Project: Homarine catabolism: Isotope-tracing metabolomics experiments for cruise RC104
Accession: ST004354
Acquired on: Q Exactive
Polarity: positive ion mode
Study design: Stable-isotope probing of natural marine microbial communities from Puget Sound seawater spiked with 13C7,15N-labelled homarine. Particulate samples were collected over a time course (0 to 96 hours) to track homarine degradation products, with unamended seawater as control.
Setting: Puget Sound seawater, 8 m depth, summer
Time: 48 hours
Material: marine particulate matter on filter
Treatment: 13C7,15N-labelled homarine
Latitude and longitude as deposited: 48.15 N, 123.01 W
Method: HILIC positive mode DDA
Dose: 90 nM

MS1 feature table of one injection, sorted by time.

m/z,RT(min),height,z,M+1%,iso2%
263.9099,9.92,1.5e4,-,-,-
179.1623,9.92,1.1e4,-,-,-
200.0682,9.92,7.9e3,-,-,-
237.9590,9.94,4.4e4,-,-,-
140.0106,9.94,2.3e4,-,-,-
798.9684,9.94,1.5e4,-,-,-
176.0916,9.94,1.3e4,-,-,-
265.9073,9.94,1.2e4,-,-,-
242.0205,9.94,1.1e4,-,-,-
227.9331,9.94,1.0e4,-,-,-
804.9599,9.94,9.5e3,-,-,-
133.0989,9.96,6.0e4,-,-,-
180.1018,9.96,2.8e4,-,-,-
144.0784,9.96,2.4e4,-,-,-
131.7100,9.96,1.8e4,-,-,-
132.4955,9.96,1.6e4,-,-,-
198.9303,9.96,1.5e4,-,-,-
251.9333,9.96,1.4e4,-,-,-
117.0661,9.96,1.1e4,-,-,-
147.0948,9.96,1.0e4,-,-,-
142.1226,9.96,1.0e4,-,-,-
218.1497,9.96,8.8e3,-,-,-
133.0972,9.96,8.4e3,-,-,-
127.0503,9.98,2.0e4,-,-,-
335.8764,9.98,1.5e4,-,-,-
137.1073,9.98,9.4e3,-,-,-
333.8790,10.01,1.6e4,-,-,-
802.9628,10.01,1.4e4,-,-,-
200.9941,10.01,1.3e4,-,-,-
228.2321,10.01,1.2e4,-,-,-
114.1109,10.03,5.3e4,-,-,-
190.1436,10.03,5.2e4,-,-,-
173.0920,10.03,3.8e4,-,-,-
241.9541,10.03,2.2e4,-,-,-
261.0388,10.03,1.9e4,-,-,-
101.0794,10.03,9.1e3,-,-,-
136.0754,10.05,3.5e4,-,-,-
60.0581,10.05,2.6e4,-,-,-
213.0941,10.05,1.5e4,-,-,-
156.1495,10.05,1.4e4,-,-,-
